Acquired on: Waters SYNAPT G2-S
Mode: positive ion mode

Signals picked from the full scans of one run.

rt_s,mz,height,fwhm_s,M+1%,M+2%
381,160.960,1.0e2,7,-,-
382,142.960,4.0e2,3,-,-
382,204.113,3.3e2,5,-,-
382,94.958,3.1e2,14,-,-
382,140.062,2.7e2,13,-,-
382,268.907,2.4e2,19,-,-
382,275.079,2.3e2,12,-,-
382,208.940,1.7e2,10,-,-
382,172.127,1.7e2,19,-,-
383,149.018,3.9e2,6,-,-
383,161.090,3.5e2,14,-,-
383,214.916,2.8e2,13,-,-
383,126.980,2.7e2,2,-,-
383,163.033,2.0e2,5,-,-
384,214.138,2.4e2,16,-,-
384,301.071,1.9e2,9,-,-
384,114.085,1.8e2,26,-,-
384,183.091,1.3e2,15,-,-
384,287.081,1.1e2,7,-,-
385,140.996,2.1e2,4,-,-
386,231.118,3.8e2,11,-,-
386,190.928,3.0e2,22,-,-
386,201.883,2.5e2,37,-,-
386,158.955,1.7e2,16,-,-
386,143.952,1.1e2,11,-,-
387,141.977,3.8e2,20,-,-
387,194.111,3.0e2,10,-,-
387,144.986,1.9e2,17,-,-
388,158.091,4.5e2,10,-,-
388,171.093,4.4e2,16,-,-
388,172.971,3.0e2,8,-,-
388,144.075,2.1e2,27,-,-
388,133.079,1.4e2,8,-,-
389,257.098,4.6e2,8,-,-
389,157.997,2.7e2,12,-,-
389,170.971,2.5e2,30,-,-
389,166.954,2.3e2,18,-,-
389,136.070,2.0e2,7,-,-
389,130.002,1.8e2,8,-,-
389,125.052,1.0e2,7,-,-
389,221.073,9.9e1,10,-,-
389,198.935,9.2e1,12,-,-
392,219.894,1.3e2,12,-,-
393,173.073,5.0e2,27,-,-
393,156.036,3.7e2,19,-,-
393,112.949,3.4e2,35,-,-
393,109.963,1.3e2,8,-,-
393,175.108,1.1e2,9,-,-
394,182.957,3.5e2,12,-,-
394,115.958,1.5e2,9,-,-
394,115.000,1.5e2,25,-,-
394,250.116,1.2e2,6,-,-
395,114.959,3.1e2,6,-,-
395,197.123,2.7e2,20,-,-
395,97.985,1.7e2,31,-,-
395,95.966,1.6e2,12,-,-
395,112.961,1.5e2,15,-,-
396,191.939,2.4e2,6,-,-
396,192.139,2.0e2,19,-,-
397,171.145,3.1e2,10,-,-
397,312.326,2.2e2,12,-,-
397,307.859,2.0e2,15,-,-
397,142.954,1.0e2,8,-,-
398,172.969,2.0e2,12,-,-
398,193.159,1.7e2,11,-,-
398,154.976,1.1e2,4,-,-
399,115.973,1.3e2,19,-,-
400,174.144,2.6e2,19,-,-
400,156.956,1.2e2,17,-,-
400,91.047,1.1e2,20,-,-
402,229.101,2.6e2,24,-,-
402,135.985,1.8e2,26,-,-
402,167.913,1.6e2,16,-,-
404,231.099,2.8e2,9,-,-
404,118.079,2.4e2,33,-,-
404,184.880,1.7e2,27,-,-
405,100.950,4.7e2,13,-,-
405,144.976,1.6e2,7,-,-
405,100.925,1.4e2,10,-,-
405,184.988,1.3e2,15,-,-
405,163.070,9.8e1,16,-,-
406,460.317,3.7e2,6,-,-
406,183.108,3.6e2,20,-,-
406,174.181,3.0e2,6,-,-
406,218.924,1.6e2,24,-,-
406,258.882,1.0e2,7,-,-
407,130.002,2.4e2,17,-,-
407,140.988,1.8e2,10,-,-
407,150.908,1.5e2,10,-,-
407,101.932,1.2e2,10,-,-
408,293.107,1.8e2,4,-,-
409,109.962,2.7e2,13,-,-
409,105.027,2.2e2,6,-,-
409,275.143,2.2e2,15,-,-
410,133.079,2.2e2,4,-,-
410,136.924,1.7e2,14,-,-
410,144.985,1.6e2,7,-,-
410,251.123,3.9e2,5,-,-
410,312.329,3.5e2,11,-,-
411,279.864,2.3e2,10,-,-
